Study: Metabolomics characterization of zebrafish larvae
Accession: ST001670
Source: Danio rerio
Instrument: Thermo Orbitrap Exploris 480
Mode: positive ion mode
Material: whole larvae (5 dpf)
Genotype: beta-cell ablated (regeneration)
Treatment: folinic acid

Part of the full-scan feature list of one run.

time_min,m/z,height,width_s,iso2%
2.42,207.138,1.5e5,9,-
2.42,310.168,1.3e5,10,-
2.42,265.143,1.2e5,12,-
2.42,335.102,1.2e5,3,-
2.42,173.165,1.2e5,5,-
2.42,244.227,1.2e5,5,-
2.42,373.140,1.0e5,3,-
2.42,305.269,1.0e5,6,-
2.42,215.164,9.6e4,5,-
2.42,790.561,9.4e4,6,-
2.42,764.550,9.3e4,18,-
2.42,325.293,8.1e4,5,-
2.43,254.248,5.7e5,5,-
2.43,278.142,4.5e5,4,-
2.43,272.149,4.1e5,10,-
2.43,637.306,2.3e5,7,-
2.43,440.358,2.2e5,7,-
2.43,288.181,1.8e5,14,-
2.43,260.186,1.5e5,8,-
2.43,244.154,1.4e5,13,-
2.43,366.194,1.4e5,13,-
2.43,500.379,1.3e5,7,-
2.43,240.080,1.3e5,4,-
2.43,332.207,1.2e5,12,-
2.43,428.231,1.1e5,9,-
2.43,320.256,1.1e5,8,-
2.43,153.091,1.1e5,16,-
2.43,343.129,9.2e4,3,-
2.43,336.148,9.0e4,6,-
2.44,292.158,3.6e5,6,-
2.44,484.384,2.5e5,9,-
2.44,528.411,2.1e5,8,-
2.44,572.437,2.0e5,7,-
2.44,263.164,1.9e5,13,-
2.44,322.295,1.6e5,7,-
2.44,430.280,1.6e5,5,-
2.44,242.175,1.4e5,8,-
2.44,326.305,1.1e5,10,-
2.44,296.153,1.0e5,12,-
2.44,414.322,8.7e4,11,-
2.44,288.253,7.7e4,3,-
2.45,230.211,4.5e5,5,-
2.45,316.212,3.8e5,9,-
2.45,324.238,3.1e5,5,-
2.45,446.095,2.8e5,6,-
2.45,336.326,2.3e5,18,-
2.45,335.295,2.1e5,9,-
2.45,230.048,1.6e5,4,-
2.45,213.112,1.6e5,9,-
2.45,616.463,1.5e5,7,-
2.45,169.122,1.2e5,18,-
2.45,170.118,1.0e5,5,-
2.45,240.160,9.8e4,5,-
2.45,833.516,9.7e4,5,-
2.45,364.179,9.3e4,3,-
2.45,344.134,8.9e4,3,-
2.45,634.416,8.4e4,3,-
2.46,796.543,6.1e5,7,13
2.46,293.150,3.0e5,5,-
2.46,442.337,2.8e5,6,-
2.46,202.144,2.2e5,7,-
2.46,130.904,9.4e4,5,-
2.46,660.490,8.8e4,7,-
2.46,146.064,7.9e4,11,-
2.47,313.085,2.7e5,4,-
2.47,517.331,2.4e5,5,-
2.47,317.113,1.9e5,5,-
2.47,264.196,1.2e5,6,-
2.48,359.236,4.3e5,8,-
2.48,451.314,3.9e5,7,-
2.48,290.160,3.3e5,5,-
2.48,782.497,3.0e5,5,-
2.48,208.170,2.5e5,6,-
2.48,180.102,2.1e5,5,-
2.48,474.306,1.8e5,6,-
2.48,229.143,1.8e5,6,-
2.48,473.829,1.6e5,8,-
2.48,304.081,1.6e5,5,-
2.48,285.254,1.4e5,5,-
2.48,346.223,1.1e5,12,-
2.48,464.283,1.1e5,7,-
2.48,329.195,1.1e5,7,-
2.48,198.149,1.1e5,8,-
2.48,374.303,1.0e5,7,-
2.48,213.148,9.9e4,11,-
2.48,228.159,9.8e4,12,-
2.48,151.112,9.7e4,15,-
2.48,820.586,9.0e4,7,-
2.48,397.379,8.6e4,5,-
2.50,898.544,5.8e5,5,-
2.50,274.111,5.2e5,6,-
2.50,303.073,4.2e5,5,-
2.50,77.039,3.9e5,5,-
2.50,840.568,3.6e5,7,-
2.50,193.101,2.7e5,5,-
2.50,336.311,2.4e5,8,-
2.50,95.068,2.0e5,6,-
2.50,249.170,2.0e5,6,-
2.50,621.488,1.9e5,7,-
2.50,181.159,1.8e5,5,-
